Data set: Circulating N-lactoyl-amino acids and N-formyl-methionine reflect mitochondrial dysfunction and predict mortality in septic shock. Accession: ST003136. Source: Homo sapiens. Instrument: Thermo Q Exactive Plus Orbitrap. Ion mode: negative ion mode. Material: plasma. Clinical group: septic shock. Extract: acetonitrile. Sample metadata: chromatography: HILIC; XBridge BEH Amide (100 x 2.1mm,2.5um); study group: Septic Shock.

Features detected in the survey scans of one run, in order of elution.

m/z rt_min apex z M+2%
204.088 4.86 3.6e5 - -
134.028 4.86 3.6e5 - -
365.089 4.86 3.0e5 - -
181.966 4.86 2.6e5 - -
156.053 4.86 2.3e5 - -
188.093 4.86 1.5e5 - -
212.954 4.86 1.1e5 - -
364.093 4.86 1.1e5 - -
200.986 4.86 7.9e4 - -
345.003 4.86 7.7e4 - -
156.065 4.86 7.1e4 - -
153.092 4.86 7.1e4 - -
136.007 4.86 6.8e4 - -
200.969 4.86 6.2e4 - -
80.965 4.86 5.4e4 - -
307.047 4.88 4.3e5 - -
74.025 4.88 4.1e5 - -
418.001 4.88 3.5e5 - -
291.109 4.88 3.2e5 - -
521.033 4.88 3.0e5 - -
381.067 4.88 2.7e5 - -
326.109 4.88 2.6e5 - -
227.961 4.88 2.4e5 - -
309.102 4.88 2.2e5 - -
543.015 4.88 2.1e5 - -
220.065 4.88 1.7e5 - -
351.074 4.88 1.6e5 - -
377.097 4.88 1.6e5 - -
564.997 4.88 1.1e5 - -
328.068 4.88 9.1e4 - -
339.110 4.88 8.8e4 - -
900.861 4.88 6.8e4 - -
623.021 4.88 6.4e4 - -
226.084 4.88 5.9e4 - -
364.106 4.88 5.1e4 - -
194.906 4.88 5.0e4 - -
79.957 4.90 9.2e5 - -
174.077 4.90 4.7e5 - -
281.067 4.90 4.7e5 - -
557.129 4.90 4.6e5 - -
337.095 4.90 3.7e5 1 -
136.892 4.90 3.3e5 - -
125.007 4.90 3.2e5 - -
116.114 4.90 2.8e5 - -
126.012 4.90 2.7e5 - -
499.051 4.90 2.6e5 - -
176.002 4.90 2.5e5 - -
286.978 4.90 2.0e5 - -
251.018 4.90 1.7e5 - -
135.895 4.90 1.4e5 - -
129.032 4.90 1.4e5 - -
275.032 4.90 1.3e5 - -
119.976 4.90 1.3e5 - -
396.019 4.90 7.9e4 - -
84.046 4.90 7.8e4 - -
146.052 4.90 6.4e4 - -
579.111 4.90 6.3e4 - -
145.051 4.90 5.3e4 - -
259.130 4.90 5.3e4 - -
132.900 4.90 5.2e4 - -
417.155 4.92 2.0e5 - -
88.041 4.92 1.7e5 - -
423.175 4.92 1.2e5 - -
334.095 4.92 1.2e5 - -
164.000 4.92 1.0e5 - -
336.099 4.92 9.6e4 - -
210.038 4.92 7.9e4 - -
81.953 4.92 6.2e4 - -
150.017 4.92 5.8e4 - -
90.010 4.92 5.8e4 - -
292.140 4.94 7.8e5 - -
85.005 4.94 7.5e5 - -
298.160 4.94 3.8e5 - -
206.010 4.94 3.8e5 - -
357.112 4.94 2.4e5 - -
629.354 4.94 1.4e5 - -
223.098 4.94 9.8e4 - -
229.083 4.94 8.6e4 - -
480.189 4.94 7.2e4 - -
106.041 4.94 6.7e4 - -
179.108 4.94 6.2e4 - -
102.056 4.96 8.7e5 - -
292.073 4.96 4.1e5 - -
295.084 4.96 1.7e5 - -
192.029 4.96 1.3e5 - -
334.082 4.96 1.3e5 - -
199.038 4.96 7.6e4 - -
208.985 4.96 7.2e4 - -
338.110 4.96 6.3e4 - -
143.021 4.96 5.4e4 - -
179.039 4.98 4.1e5 - -
158.119 4.98 2.4e5 - -
349.125 4.98 2.0e5 - -
255.088 4.98 1.6e5 - -
165.019 4.98 1.5e5 - -
202.109 4.98 1.4e5 - -
153.031 4.98 8.2e4 - -
245.043 5.00 9.6e5 - -
73.030 5.00 7.0e5 - -
247.094 5.00 4.6e5 - -
247.041 5.00 3.5e5 - -
287.161 5.00 2.5e5 - -
230.115 5.00 2.4e5 - -
116.973 5.00 2.2e5 - -
164.028 5.00 1.0e5 - -
340.125 5.02 3.9e5 - -
366.118 5.02 3.8e5 - -
264.088 5.02 2.5e5 - -
264.035 5.02 2.5e5 - -
83.014 5.02 2.0e5 - -
124.052 5.02 1.8e5 - -
293.176 5.02 1.3e5 - -
125.011 5.04 9.5e5 - -
306.087 5.04 8.0e5 - -
196.059 5.04 7.7e5 - -
98.025 5.04 7.3e5 - -
231.099 5.04 7.3e5 - -
215.021 5.04 7.2e5 - -
314.119 5.04 7.1e5 - -
172.098 5.04 5.5e5 - -
291.103 5.04 4.1e5 - -
84.951 5.04 3.7e5 - -
124.003 5.04 3.0e5 - -
244.067 5.04 2.9e5 - -
362.113 5.04 2.8e5 - -
243.124 5.04 2.7e5 - -
352.161 5.04 2.4e5 - -
366.177 5.04 2.4e5 - -
343.067 5.04 2.2e5 - -
346.145 5.04 2.1e5 - -
305.023 5.04 1.9e5 - -
213.113 5.04 1.7e5 - -
374.145 5.04 1.7e5 - -
125.005 5.04 1.5e5 - -
84.009 5.04 1.4e5 - -
277.129 5.04 1.4e5 - -
209.067 5.04 1.3e5 - -
282.083 5.04 1.1e5 - -
375.141 5.05 9.9e5 - -
160.025 5.05 8.8e5 - -
366.151 5.05 8.7e5 1 -
370.182 5.05 8.3e5 - -
357.161 5.05 8.1e5 - -
310.091 5.05 7.9e5 - -
248.072 5.05 7.6e5 - -
285.083 5.05 7.4e5 - -
215.025 5.05 7.0e5 - -
309.616 5.05 6.2e5 2 -
243.062 5.05 6.1e5 - -
280.086 5.05 5.7e5 - -
203.067 5.05 5.6e5 - -
368.124 5.05 5.4e5 - -
353.157 5.05 4.7e5 - -
130.051 5.05 4.1e5 - -
176.039 5.05 3.9e5 - -
221.042 5.05 3.9e5 - -
210.089 5.05 3.7e5 - -
389.109 5.05 3.6e5 - -
308.135 5.05 3.6e5 - -
195.033 5.05 3.2e5 - -
362.146 5.05 3.1e5 - -
157.062 5.05 2.9e5 - -
356.102 5.05 2.9e5 - -
355.136 5.05 2.6e5 - -
201.088 5.05 2.5e5 - -
311.116 5.05 2.5e5 - -
259.057 5.05 2.2e5 - -
124.004 5.05 2.1e5 - -
259.077 5.05 2.0e5 - -
326.146 5.05 1.9e5 - -
238.056 5.05 1.7e5 - -
371.138 5.05 1.6e5 - -
331.071 5.05 1.6e5 - -
220.945 5.05 1.5e5 - -
308.081 5.05 1.4e5 - -
124.991 5.05 1.4e5 - -
353.120 5.05 1.1e5 - -
185.057 5.07 9.8e5 - -
394.135 5.07 9.3e5 - -
526.118 5.07 8.7e5 - -
318.114 5.07 8.0e5 - -
115.040 5.07 6.5e5 - -
314.109 5.07 5.8e5 - -
269.088 5.07 4.6e5 1 -
211.040 5.07 4.5e5 - -
253.057 5.07 4.5e5 - -
214.929 5.07 3.1e5 - -
275.108 5.07 2.8e5 - -
202.072 5.07 2.7e5 - -
205.053 5.07 2.6e5 - -
201.113 5.07 2.6e5 - -
224.078 5.07 2.0e5 - -
220.943 5.07 2.0e5 - -
443.146 5.07 1.8e5 - -
365.121 5.07 1.5e5 - -
344.136 5.07 1.5e5 - -
133.051 5.09 8.2e5 - -
272.098 5.09 4.8e5 - -
311.666 5.09 4.3e5 - -
713.223 5.09 4.3e5 - -
